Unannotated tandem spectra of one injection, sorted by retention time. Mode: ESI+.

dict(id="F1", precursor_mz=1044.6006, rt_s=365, peak_list=[(137.061,4.8),(184.039,6.3),(184.074,17.0),(206.126,5.3),(211.114,5.9),(297.238,9.0),(450.306,6.4),(452.276,9.9),(453.313,4.8),(468.235,6.4),(468.304,100.0),(469.310,54.6),(470.308,15.3),(490.288,31.3),(491.286,12.7),(542.471,5.2),(590.195,6.7),(717.370,4.8),(1023.441,4.9)])

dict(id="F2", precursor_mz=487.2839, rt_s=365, peak_list=[(86.096,3.3),(102.055,2.1),(104.107,68.9),(135.108,2.5),(146.981,18.6),(148.059,2.1),(182.125,2.6),(184.071,3.0),(270.180,2.2),(285.175,2.8),(285.242,14.0),(286.253,2.3),(309.238,2.8),(409.168,2.0),(431.154,5.6),(431.217,100.0),(432.227,4.6)])

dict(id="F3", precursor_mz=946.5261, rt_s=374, peak_list=[(104.108,8.4),(184.074,11.3),(263.138,23.6),(315.169,18.8),(384.224,7.0),(412.226,12.1),(452.310,7.2),(462.235,17.2),(463.240,7.1),(494.324,100.0),(495.326,15.4),(516.307,10.4),(525.312,18.6),(541.335,16.1),(569.329,20.3),(577.297,22.5),(578.298,8.2),(603.319,7.8),(716.393,13.9),(717.401,14.8),(831.476,16.3),(833.477,7.9)])

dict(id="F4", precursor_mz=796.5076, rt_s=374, peak_list=[(104.107,37.4),(457.233,40.6),(458.237,8.4),(459.244,3.2),(494.320,2.3),(495.325,2.4),(516.177,2.1),(516.306,100.0),(517.313,23.3),(518.314,8.2)])

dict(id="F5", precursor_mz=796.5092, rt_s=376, peak_list=[(104.108,33.6),(105.108,2.8),(157.104,2.3),(184.075,7.0),(422.255,2.2),(457.230,46.9),(458.237,10.8),(494.321,6.3),(495.318,2.6),(516.304,100.0),(517.307,28.1),(518.307,4.8)])

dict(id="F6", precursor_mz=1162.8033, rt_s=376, peak_list=[(104.106,6.2),(184.071,2.1),(457.229,3.3),(494.324,11.2),(495.323,3.3),(516.194,2.5),(516.304,100.0),(517.246,3.8),(517.309,27.5),(518.308,6.2)])

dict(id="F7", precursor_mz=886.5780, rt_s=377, peak_list=[(104.106,31.6),(110.073,2.6),(201.122,3.0),(227.109,2.5),(229.111,2.5),(231.128,2.5),(267.161,2.8),(295.234,3.4),(356.265,2.4),(391.282,2.9),(457.159,3.9),(457.237,20.5),(458.234,14.1),(494.331,5.3),(514.321,2.7),(516.243,3.5),(516.307,100.0),(517.312,25.7),(518.320,3.3)])

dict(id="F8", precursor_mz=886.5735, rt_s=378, peak_list=[(86.095,4.8),(104.108,34.2),(135.122,4.0),(163.144,3.6),(175.145,3.2),(184.070,3.4),(187.105,5.6),(229.151,3.5),(265.118,4.2),(328.134,4.0),(444.198,3.6),(457.169,3.9),(457.229,13.8),(458.231,6.7),(463.334,3.9),(494.325,4.6),(498.314,3.6),(516.305,100.0),(517.312,28.1),(518.303,7.3),(595.221,3.5),(618.982,3.6)])

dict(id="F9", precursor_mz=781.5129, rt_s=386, peak_list=[(104.105,20.5),(120.079,7.5),(130.065,5.1),(184.074,100.0),(185.086,7.5),(201.132,6.5),(205.124,6.4),(213.121,5.1),(276.171,6.3),(346.266,5.0),(391.194,5.2),(435.261,5.7),(478.791,6.6),(484.250,7.5),(520.338,11.2),(525.361,6.2),(543.326,7.6),(638.452,5.5),(666.441,7.7),(667.453,8.1),(779.490,5.2),(781.506,10.0)])

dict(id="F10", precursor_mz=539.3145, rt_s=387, peak_list=[(104.107,40.0),(146.981,8.7),(337.273,4.8),(483.247,100.0),(484.251,8.1)])

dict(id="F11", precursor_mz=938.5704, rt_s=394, peak_list=[(184.072,3.2),(244.121,2.1),(282.273,6.5),(283.280,2.5),(313.272,65.6),(314.277,21.4),(393.239,7.2),(436.279,31.1),(454.291,100.0),(455.292,22.9),(456.297,3.7),(476.279,6.6),(486.288,2.0),(496.343,3.8),(518.324,8.9)])

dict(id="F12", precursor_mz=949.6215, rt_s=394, peak_list=[(184.073,100.0),(185.080,5.6),(313.272,2.0),(454.292,2.5),(462.295,3.0),(478.334,2.7),(496.338,98.7),(497.340,28.6),(498.346,4.5),(518.328,3.0)])

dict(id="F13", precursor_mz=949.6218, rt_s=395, peak_list=[(184.073,89.9),(185.074,6.9),(478.329,3.4),(496.234,2.4),(496.338,100.0),(497.284,2.4),(497.343,18.0),(498.346,6.3)])

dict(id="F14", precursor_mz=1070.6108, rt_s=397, peak_list=[(184.073,6.5),(216.058,2.0),(313.273,25.7),(314.272,4.9),(393.233,4.5),(436.281,11.7),(437.285,7.8),(450.323,2.6),(454.199,3.6),(454.294,100.0),(455.295,24.2),(456.293,3.9),(459.254,2.0),(476.272,4.9),(477.284,2.3),(496.339,7.4),(497.353,2.2),(518.320,4.6),(619.237,2.1)])

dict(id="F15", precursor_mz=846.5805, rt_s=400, peak_list=[(104.108,42.1),(146.982,4.7),(213.091,4.9),(253.147,5.8),(459.247,37.7),(460.253,11.6),(496.339,4.5),(518.266,9.9),(518.322,100.0),(519.320,24.0),(520.307,4.3)])

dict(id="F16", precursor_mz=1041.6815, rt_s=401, peak_list=[(104.108,12.5),(184.072,10.2),(478.327,3.1),(496.225,2.3),(496.338,100.0),(497.344,27.2),(498.339,5.0),(518.322,10.5),(546.260,2.3),(546.355,71.9),(547.357,25.7),(548.357,3.1),(560.348,2.1),(1041.685,25.9)])

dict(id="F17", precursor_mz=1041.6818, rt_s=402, peak_list=[(104.107,22.9),(105.112,2.4),(184.073,21.3),(185.072,2.5),(327.299,2.4),(478.331,4.8),(480.308,2.8),(496.339,100.0),(497.342,27.6),(498.351,4.6),(510.357,2.2),(518.250,2.2),(518.317,15.7),(519.324,4.9),(522.337,3.6),(528.339,2.8),(544.325,4.7),(546.356,65.4),(547.360,15.8),(548.358,4.7),(599.424,3.2),(1041.683,27.1)])

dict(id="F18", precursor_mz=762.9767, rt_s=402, peak_list=[(104.107,66.1),(105.099,5.1),(154.003,5.3),(184.070,30.2),(185.074,7.2),(198.082,9.6),(201.117,5.9),(240.099,5.7),(282.264,4.8),(459.243,18.1),(496.340,43.4),(497.348,15.6),(518.319,100.0),(519.322,14.3),(762.976,8.6)])

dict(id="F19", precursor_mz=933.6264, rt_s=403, peak_list=[(104.106,5.3),(184.072,11.9),(478.329,3.3),(496.337,100.0),(497.340,24.7),(498.342,5.4)])

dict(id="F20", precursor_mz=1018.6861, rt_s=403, peak_list=[(104.107,27.2),(184.072,79.9),(185.073,5.7),(438.296,14.0),(439.290,3.0),(440.307,4.0),(459.245,6.0),(460.248,4.3),(478.331,3.0),(496.336,100.0),(497.339,23.7),(498.344,5.8),(518.318,37.9),(519.324,27.9),(520.330,8.7),(522.353,85.5),(523.357,19.4),(524.356,6.2),(625.462,3.1),(1014.661,6.7),(1015.663,3.7),(1018.693,15.1)])

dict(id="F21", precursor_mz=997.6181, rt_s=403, peak_list=[(104.106,20.9),(184.072,29.9),(185.076,4.9),(438.306,3.0),(459.251,4.2),(479.331,4.9),(496.339,93.3),(497.341,100.0),(498.285,3.7),(498.343,55.3),(499.348,9.0),(511.346,3.2),(518.258,4.3),(518.319,89.1),(519.323,18.8),(520.329,8.3),(522.351,14.4),(991.660,3.0),(992.669,9.0),(993.672,27.7),(994.678,15.7),(995.672,3.5)])

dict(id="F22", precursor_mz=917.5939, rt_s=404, peak_list=[(142.024,2.1),(155.011,3.3),(216.061,6.7),(265.248,2.2),(266.283,3.4),(284.292,4.1),(308.296,3.9),(339.244,2.9),(339.288,62.1),(340.292,16.7),(419.251,6.1),(420.288,6.7),(438.295,51.3),(439.302,11.7),(440.306,3.3),(462.298,23.5),(463.299,4.8),(480.306,100.0),(481.309,21.3),(482.315,4.4),(496.342,10.9)])

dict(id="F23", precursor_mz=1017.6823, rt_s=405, peak_list=[(104.106,49.7),(143.031,5.0),(184.074,89.2),(185.068,7.5),(339.283,6.3),(420.285,10.0),(434.205,4.7),(438.299,100.0),(439.289,31.0),(440.316,6.6),(459.253,8.3),(480.314,8.3),(496.238,6.1),(496.340,76.4),(497.347,20.3),(502.297,7.5),(518.318,48.8),(519.322,15.2),(522.354,59.8),(523.317,5.0),(523.358,14.8),(1017.684,19.5)])

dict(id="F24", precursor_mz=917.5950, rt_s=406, peak_list=[(216.064,5.8),(266.282,3.0),(284.291,3.2),(308.295,2.7),(339.289,54.5),(340.293,8.9),(395.253,2.1),(419.253,4.3),(420.283,4.5),(438.295,47.7),(439.297,12.0),(440.307,2.6),(460.291,2.2),(462.295,24.0),(463.303,5.8),(480.306,100.0),(481.310,19.2),(482.260,2.4),(482.315,3.9),(544.337,4.1)])

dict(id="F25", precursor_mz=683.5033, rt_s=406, peak_list=[(109.099,2.4),(133.097,1.4),(135.094,1.7),(176.066,1.3),(179.037,1.4),(184.072,1.3),(191.110,1.6),(196.128,1.9),(238.998,1.4),(307.222,1.4),(346.076,1.3),(347.954,1.2),(355.245,1.6),(389.257,1.4),(555.108,1.4),(604.277,2.1),(622.038,2.2),(681.447,1.3),(681.495,2.3),(683.505,100.0)])

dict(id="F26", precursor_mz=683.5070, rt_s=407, peak_list=[(86.097,2.1),(98.985,2.0),(104.086,1.9),(177.046,1.8),(183.118,2.4),(191.101,1.8),(196.115,2.5),(220.078,2.2),(266.295,2.2),(273.175,2.1),(297.240,1.8),(399.234,1.9),(487.342,2.0),(556.334,2.2),(646.518,2.0),(683.508,100.0)])

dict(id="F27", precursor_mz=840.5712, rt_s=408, peak_list=[(86.100,3.4),(104.106,37.0),(184.063,2.1),(227.129,2.4),(306.137,2.1),(485.201,3.2),(485.267,35.2),(486.270,5.9),(522.338,2.5),(544.338,100.0),(545.345,36.3),(546.341,4.3)])

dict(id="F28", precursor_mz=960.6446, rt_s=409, peak_list=[(104.107,6.8),(184.073,11.7),(504.348,2.4),(522.354,100.0),(523.359,26.3),(524.360,5.6)])

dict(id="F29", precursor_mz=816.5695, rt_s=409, peak_list=[(104.106,22.9),(184.073,3.8),(485.264,37.1),(486.264,5.2),(518.330,3.0),(544.233,2.2),(544.336,100.0),(545.339,27.1),(546.341,6.1)])

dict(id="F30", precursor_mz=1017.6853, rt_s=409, peak_list=[(104.107,26.9),(184.072,14.9),(337.275,4.2),(438.300,12.6),(478.322,6.5),(496.276,4.9),(496.339,68.5),(497.240,3.7),(497.349,15.6),(498.347,6.1),(504.336,7.6),(510.358,4.5),(522.356,100.0),(523.358,25.6),(524.351,4.0),(536.363,3.9),(544.335,17.8),(545.342,6.1),(599.387,3.4),(599.426,3.8),(600.445,5.3),(1017.694,28.0)])

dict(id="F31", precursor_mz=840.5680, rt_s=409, peak_list=[(104.107,78.5),(146.990,3.4),(184.069,4.3),(207.109,3.4),(285.988,3.1),(485.264,46.5),(486.201,5.0),(486.278,5.1),(496.326,3.0),(518.305,6.5),(520.342,3.4),(522.354,6.6),(544.208,3.1),(544.339,100.0),(545.342,37.9),(546.348,4.6),(644.230,3.8)])

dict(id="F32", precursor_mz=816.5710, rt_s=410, peak_list=[(104.106,31.5),(105.108,3.2),(146.983,2.1),(184.072,4.6),(485.262,32.0),(486.268,5.6),(544.336,100.0),(545.342,28.1),(546.340,6.1)])

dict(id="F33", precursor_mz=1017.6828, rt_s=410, peak_list=[(104.105,22.5),(184.073,35.4),(201.050,4.9),(379.234,3.4),(438.288,7.1),(483.349,3.1),(485.239,2.9),(494.321,3.1),(496.290,8.9),(496.340,66.8),(497.242,2.8),(497.340,18.2),(498.349,4.2),(504.347,6.7),(522.349,100.0),(523.357,34.1),(524.362,7.1),(544.338,22.1),(545.349,7.6),(600.439,2.9),(1014.590,3.0),(1017.685,34.6)])

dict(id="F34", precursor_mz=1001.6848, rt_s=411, peak_list=[(104.107,27.6),(184.071,11.2),(480.263,3.4),(480.345,56.8),(481.344,14.7),(482.251,2.8),(482.357,26.0),(483.363,7.7),(496.341,3.4),(502.328,2.1),(504.342,3.6),(518.314,2.4),(522.354,100.0),(523.357,18.3),(524.353,2.3),(544.333,15.0),(545.334,2.8),(626.446,2.6),(1001.690,18.5)])

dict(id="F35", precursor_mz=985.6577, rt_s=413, peak_list=[(104.106,10.5),(184.073,12.0),(480.344,6.2),(504.343,3.5),(522.355,100.0),(523.360,27.2),(524.358,5.5),(544.336,2.4)])

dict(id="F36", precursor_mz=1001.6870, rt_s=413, peak_list=[(104.109,21.5),(173.016,5.2),(184.067,11.3),(261.212,5.8),(464.319,10.7),(466.308,5.1),(480.344,100.0),(481.262,5.3),(481.348,35.5),(482.356,9.8),(483.356,4.8),(485.264,10.1),(486.294,7.9),(508.318,5.1),(518.320,5.2),(522.349,72.1),(523.360,16.6),(539.357,4.8),(544.339,25.9),(545.325,7.0),(545.358,11.5),(1001.685,17.4)])

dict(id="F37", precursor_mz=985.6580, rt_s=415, peak_list=[(104.106,6.1),(184.073,12.7),(464.315,8.3),(480.348,5.2),(502.337,2.6),(504.344,4.0),(522.279,2.9),(522.354,100.0),(523.356,33.9),(524.365,5.6),(544.336,4.3)])

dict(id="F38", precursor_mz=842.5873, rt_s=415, peak_list=[(86.088,5.7),(104.107,66.2),(123.114,4.6),(165.160,5.7),(232.113,5.7),(245.072,7.9),(247.136,5.9),(394.084,4.8),(443.276,6.3),(446.300,7.7),(464.316,5.2),(485.264,40.4),(486.192,6.1),(486.273,5.7),(503.328,5.0),(518.322,6.1),(519.290,7.1),(544.224,6.9),(544.336,100.0),(545.339,57.3),(546.353,6.2),(676.116,5.0)])

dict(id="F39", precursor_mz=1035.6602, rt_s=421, peak_list=[(88.045,5.9),(104.103,15.6),(136.085,5.3),(155.009,5.2),(184.068,8.8),(341.304,8.6),(492.352,7.7),(506.363,22.6),(507.375,5.2),(508.374,39.3),(509.263,7.2),(509.320,4.6),(509.380,7.9),(510.353,100.0),(511.360,21.2),(526.315,6.5),(527.303,6.6),(548.283,7.3),(548.371,11.4),(549.299,8.2),(570.276,4.7),(570.355,8.4)])

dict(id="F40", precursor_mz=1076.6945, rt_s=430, peak_list=[(148.119,5.6),(216.070,5.7),(217.066,5.0),(313.152,11.8),(341.299,27.3),(464.321,12.2),(482.326,100.0),(483.323,31.1),(496.335,6.3),(552.241,5.7),(654.219,7.0)])

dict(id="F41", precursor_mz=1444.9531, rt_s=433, peak_list=[(173.140,2.5),(366.131,2.7),(464.309,4.3),(478.335,2.6),(482.070,2.4),(482.213,4.0),(482.324,100.0),(483.322,27.9),(484.333,2.7),(496.341,2.6),(504.302,4.9),(594.573,2.6),(963.648,16.8),(964.585,3.1),(964.639,12.3),(965.615,2.9)])

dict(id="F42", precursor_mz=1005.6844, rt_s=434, peak_list=[(168.004,3.7),(183.038,4.3),(184.073,71.6),(185.076,5.1),(279.240,3.4),(341.269,5.7),(341.302,3.3),(387.429,4.0),(421.265,3.8),(464.323,4.3),(482.329,7.2),(483.322,5.5),(522.357,3.6),(524.304,8.3),(524.372,100.0),(525.372,25.6),(526.293,15.9),(526.369,6.4),(527.295,4.1),(546.364,6.9),(682.685,3.6),(1002.620,4.0)])

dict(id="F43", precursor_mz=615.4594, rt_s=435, peak_list=[(81.069,4.8),(95.085,4.6),(137.061,4.6),(163.109,4.5),(169.090,5.1),(177.092,5.2),(181.010,4.6),(184.073,5.3),(191.111,7.3),(193.080,4.8),(255.203,4.3),(295.018,4.3),(296.926,5.1),(299.273,5.1),(319.225,100.0),(320.226,20.8),(381.316,4.3),(439.341,4.8),(441.338,11.5),(510.305,5.1)])

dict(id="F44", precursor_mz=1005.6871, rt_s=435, peak_list=[(184.075,49.6),(185.078,5.0),(341.296,6.6),(342.315,10.1),(411.317,4.6),(482.328,16.9),(483.335,7.2),(485.271,4.7),(522.363,6.8),(524.368,100.0),(525.370,21.2),(526.287,20.5),(527.382,5.8),(546.276,7.2),(682.348,5.3)])

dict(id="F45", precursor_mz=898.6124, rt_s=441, peak_list=[(104.107,15.4),(105.108,2.3),(487.280,17.4),(488.278,4.7),(546.351,100.0),(547.357,29.3),(548.363,6.4)])

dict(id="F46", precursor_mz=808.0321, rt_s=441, peak_list=[(104.106,36.3),(133.087,8.6),(184.072,62.2),(487.283,13.9),(524.367,5.8),(546.279,11.3),(546.352,100.0),(547.356,36.4),(548.342,5.9),(641.361,5.2),(804.541,7.1),(805.569,9.6)])

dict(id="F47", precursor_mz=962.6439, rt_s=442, peak_list=[(104.106,8.5),(105.106,3.3),(184.072,16.9),(506.367,3.5),(524.371,100.0),(525.376,26.4),(526.381,6.7),(546.359,3.2)])

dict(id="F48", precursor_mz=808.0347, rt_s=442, peak_list=[(104.104,15.3),(184.072,66.6),(201.157,3.8),(260.165,4.0),(300.151,3.9),(481.350,5.6),(487.286,7.6),(524.219,3.8),(524.378,10.1),(525.363,7.3),(531.236,3.8),(546.354,100.0),(547.352,16.9),(548.380,7.7),(804.545,7.4),(805.555,3.9)])

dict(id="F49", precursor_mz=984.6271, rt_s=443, peak_list=[(104.107,14.6),(184.075,3.4),(487.273,9.1),(524.372,14.6),(525.374,3.2),(546.351,100.0),(547.356,24.6),(548.357,2.5)])

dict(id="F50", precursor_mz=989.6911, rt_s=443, peak_list=[(104.108,6.6),(184.073,10.5),(487.273,3.3),(488.276,2.6),(506.358,4.1),(524.369,100.0),(525.371,36.5),(526.376,5.5),(546.349,16.1),(547.358,9.2),(548.354,4.4)])

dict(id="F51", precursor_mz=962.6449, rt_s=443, peak_list=[(104.106,5.6),(184.073,12.2),(506.365,2.4),(524.369,100.0),(525.373,31.5),(526.377,6.8),(546.355,2.7)])

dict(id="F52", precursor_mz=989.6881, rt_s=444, peak_list=[(104.107,6.7),(184.071,9.9),(487.280,2.1),(506.343,2.1),(524.371,100.0),(525.373,27.8),(526.375,7.9),(546.352,16.1),(547.355,12.1),(548.361,6.6)])

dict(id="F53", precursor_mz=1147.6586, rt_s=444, peak_list=[(104.104,5.6),(184.066,4.7),(506.362,7.1),(524.370,100.0),(525.369,29.9),(527.375,3.1),(536.111,3.1),(546.353,12.9),(547.311,3.6),(547.344,8.6)])

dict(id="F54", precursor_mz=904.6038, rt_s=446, peak_list=[(155.011,5.6),(184.074,7.6),(186.174,6.8),(219.165,5.4),(294.316,8.6),(305.977,5.3),(312.320,17.2),(337.276,5.9),(339.287,5.3),(341.121,6.7),(449.311,8.8),(462.257,5.3),(466.326,100.0),(467.337,18.7),(468.344,10.1),(488.278,9.5),(524.384,8.7),(546.350,22.7),(547.356,15.8),(548.350,10.5),(585.282,5.3),(641.366,7.2)])

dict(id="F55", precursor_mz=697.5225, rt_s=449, peak_list=[(125.090,1.5),(198.177,1.6),(243.147,2.8),(279.245,1.6),(331.196,1.5),(358.134,1.9),(514.191,1.5),(622.052,1.7),(695.498,1.9),(697.518,100.0)])

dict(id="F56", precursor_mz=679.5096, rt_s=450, peak_list=[(133.099,6.8),(137.128,4.7),(189.158,4.5),(195.126,4.7),(219.140,3.2),(244.219,3.5),(245.130,3.1),(264.245,3.4),(279.233,19.2),(280.237,14.7),(297.239,4.1),(312.230,3.1),(330.258,3.2),(347.726,3.9),(351.251,100.0),(352.252,17.0),(353.254,4.8),(394.217,3.4),(517.285,3.7),(563.298,4.3),(571.470,3.6),(596.361,3.4)])

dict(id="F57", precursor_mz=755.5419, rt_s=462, peak_list=[(184.073,18.9),(377.265,21.1),(378.269,5.4),(401.264,100.0),(402.270,23.6),(403.271,2.2)])

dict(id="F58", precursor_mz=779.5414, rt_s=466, peak_list=[(169.027,3.2),(184.073,100.0),(185.080,3.9),(377.272,2.6),(401.264,61.3),(402.269,13.8),(403.272,2.8),(427.282,3.6),(428.286,2.2)])

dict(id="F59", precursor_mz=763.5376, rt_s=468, peak_list=[(111.117,2.1),(113.000,7.6),(141.062,2.1),(169.026,21.8),(184.073,100.0),(185.076,13.3),(186.076,4.2),(187.036,5.1),(188.048,2.1),(331.217,3.2),(337.269,3.1),(377.274,2.8),(409.273,3.6),(410.266,2.2),(411.302,2.0),(448.224,2.3)])

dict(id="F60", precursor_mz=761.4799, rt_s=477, peak_list=[(184.073,100.0),(185.075,8.4),(186.075,2.4),(377.269,2.9),(403.279,4.5),(405.293,2.3),(664.432,2.8),(761.481,38.8)])

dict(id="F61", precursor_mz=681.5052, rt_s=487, peak_list=[(86.093,3.3),(132.087,2.1),(151.086,2.1),(179.183,2.5),(184.071,3.0),(191.096,2.1),(227.172,2.7),(240.180,2.4),(242.167,2.3),(328.998,2.2),(341.156,2.2),(351.230,51.3),(352.233,10.6),(353.264,100.0),(354.271,26.3),(355.258,3.0),(679.407,2.2)])

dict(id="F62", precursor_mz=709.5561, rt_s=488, peak_list=[(105.111,2.8),(129.049,3.3),(162.898,2.8),(163.117,2.9),(184.042,4.0),(184.074,100.0),(185.075,12.9),(186.075,3.2),(351.236,5.8),(352.236,10.7),(353.267,85.5),(354.265,29.0),(355.272,3.1),(373.215,4.1),(377.266,15.6),(378.263,3.4),(378.971,2.8),(379.280,99.4),(380.282,18.6),(381.289,5.9),(383.169,3.6),(707.458,5.1)])

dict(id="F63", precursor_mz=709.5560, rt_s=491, peak_list=[(184.074,28.0),(351.244,2.9),(353.201,2.7),(353.265,100.0),(354.268,18.6),(355.271,4.5),(377.260,2.2),(379.281,88.7),(380.286,21.9),(381.285,3.1)])

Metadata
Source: Mus musculus
Mass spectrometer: maXis
Material: colon
Background: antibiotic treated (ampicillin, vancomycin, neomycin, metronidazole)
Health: healthy
Extract: methanol-water (7:3)
Method: C18 reverse phase, ESI positive, maXis Impact HD
Treatment: gavage of Glycocholic acid
Study: Antibiotic Mice All Tissue
Repository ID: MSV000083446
